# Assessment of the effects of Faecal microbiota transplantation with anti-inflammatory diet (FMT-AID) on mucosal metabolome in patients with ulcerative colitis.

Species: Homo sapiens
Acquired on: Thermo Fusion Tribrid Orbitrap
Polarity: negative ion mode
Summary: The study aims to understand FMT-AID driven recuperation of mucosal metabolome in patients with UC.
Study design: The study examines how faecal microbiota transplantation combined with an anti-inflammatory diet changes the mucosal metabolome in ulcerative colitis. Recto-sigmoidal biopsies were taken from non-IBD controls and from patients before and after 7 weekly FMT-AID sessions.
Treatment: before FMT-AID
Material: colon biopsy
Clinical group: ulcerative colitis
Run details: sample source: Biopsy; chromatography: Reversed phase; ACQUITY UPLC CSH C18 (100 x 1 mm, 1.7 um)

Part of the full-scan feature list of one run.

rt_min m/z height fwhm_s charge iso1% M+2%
0.08 91.0035 5.4e6 12 - - -
0.08 75.0086 8.2e5 8 - - -
0.11 89.0243 1.5e6 11 - - -
0.14 112.9855 9.2e5 17 - - -
0.26 75.0086 8.4e5 12 - - -
0.29 173.9261 1.4e5 21 - - -
0.29 129.9362 9.2e4 21 - - -
0.35 91.0035 5.4e6 14 - - -
0.35 112.9855 9.2e5 11 - - -
0.38 117.9285 2.0e5 25 - - -
0.41 91.0035 5.3e6 9 - - -
0.41 116.9284 1.7e6 21 - - -
0.41 303.9137 9.9e4 23 - - -
0.41 114.9339 8.6e4 23 - - -
0.44 89.0242 1.5e6 46 - - -
0.47 91.0035 5.3e6 37 - - -
0.47 144.9233 1.8e5 20 - - -
0.50 158.9784 1.7e6 7 1 13 15
0.50 115.9205 2.3e5 20 - - -
0.50 100.9334 2.1e5 20 - - -
0.50 130.9835 1.7e5 5 - - -
0.50 132.9233 9.7e4 16 - - -
0.53 226.9660 9.8e5 7 1 12 13
0.53 128.9593 4.6e5 7 - - -
0.53 294.9535 3.4e5 7 - - -
0.53 362.9410 1.6e5 5 - - -
0.53 310.9284 1.2e5 7 - - -
0.56 378.9148 1.5e5 5 - - -
0.56 173.0067 1.1e5 7 - - -
0.56 394.8902 9.8e4 9 - - -
0.58 112.9855 1.3e7 7 1 2 1
0.58 264.9345 3.0e6 7 - - -
0.58 280.9085 2.2e6 7 - - -
0.58 348.8959 2.0e6 7 - - -
0.58 248.9606 1.9e6 7 - - -
0.58 332.9220 1.5e6 7 - - -
0.58 180.9730 1.4e6 7 - - -
0.58 364.8698 1.2e6 7 - - -
0.58 416.8833 1.1e6 7 - - -
0.58 432.8572 1.0e6 7 - - -
0.58 196.9470 9.6e5 7 - - -
0.58 500.8446 9.0e5 7 - - -
0.58 296.8824 7.8e5 7 - - -
0.58 316.9480 5.8e5 7 - - -
0.58 400.9093 5.5e5 7 - - -
0.58 282.9066 3.1e5 7 - - -
0.58 266.9327 2.2e5 7 - - -
0.58 142.9960 2.2e5 9 - - -
0.58 213.0857 8.7e4 7 - - -
0.61 128.9594 6.2e6 5 1 2 7
0.61 212.9209 3.2e5 5 - - -
0.61 222.0497 2.3e5 5 - - -
0.64 225.0617 1.1e7 9 1 8 1
0.64 284.0988 1.4e6 5 - - -
0.64 154.0621 1.2e6 5 - - -
0.64 131.0461 1.1e6 5 1 11 -
0.64 173.1043 1.1e6 5 - - -
0.64 255.0722 1.0e5 9 - - -
0.64 128.0349 8.7e4 5 - - -
0.67 249.0222 4.4e6 5 - - -
0.67 228.0643 1.9e6 7 - - -
0.67 118.0508 1.7e6 7 1 4 -
0.67 307.0736 1.3e6 5 - - -
0.67 265.0266 9.1e5 5 - - -
0.67 239.0167 7.6e5 7 - - -
0.67 298.1145 5.3e5 5 - - -
0.67 281.0311 4.0e5 7 - - -
0.67 79.9572 3.5e5 9 - - -
0.67 125.0066 2.6e5 7 - - -
0.67 132.0272 2.6e5 7 - - -
0.67 74.0246 2.1e5 7 - - -
0.67 214.0487 1.6e5 7 - - -
0.70 124.0073 3.4e7 7 1 2 4
0.70 132.0301 3.4e7 7 1 4 1
0.70 147.0490 2.7e6 5 1 13 -
0.70 128.0352 2.6e6 5 - - -
0.70 286.0604 1.6e6 9 - - -
0.70 179.0561 1.5e6 11 1 6 -
0.70 102.0559 1.3e6 5 - - -
0.70 88.0402 9.3e5 11 - - -
0.70 287.0650 7.9e5 5 - - -
0.70 304.0709 6.5e5 7 - - -
0.70 326.1094 5.6e5 5 - - -
0.70 115.0035 5.5e5 7 - - -
0.70 299.1033 3.9e5 5 - - -
0.70 320.0753 2.8e5 7 - - -
0.70 146.0263 2.7e5 5 - - -
0.70 302.0648 2.4e5 9 - - -
0.70 114.0195 2.4e5 9 - - -
0.70 245.9713 1.6e5 7 - - -
0.70 315.0952 1.4e5 9 - - -
0.70 143.0350 1.2e5 9 - - -
0.70 71.0137 1.2e5 9 - - -
0.70 133.0271 1.2e5 7 - - -
0.70 427.0794 1.1e5 11 - - -
0.70 307.1513 1.0e5 7 - - -
0.70 236.0777 9.7e4 7 - - -
0.73 244.0229 2.7e6 7 1 5 2
0.73 221.9843 1.7e6 7 - - -
0.73 384.0372 1.3e6 7 - - -
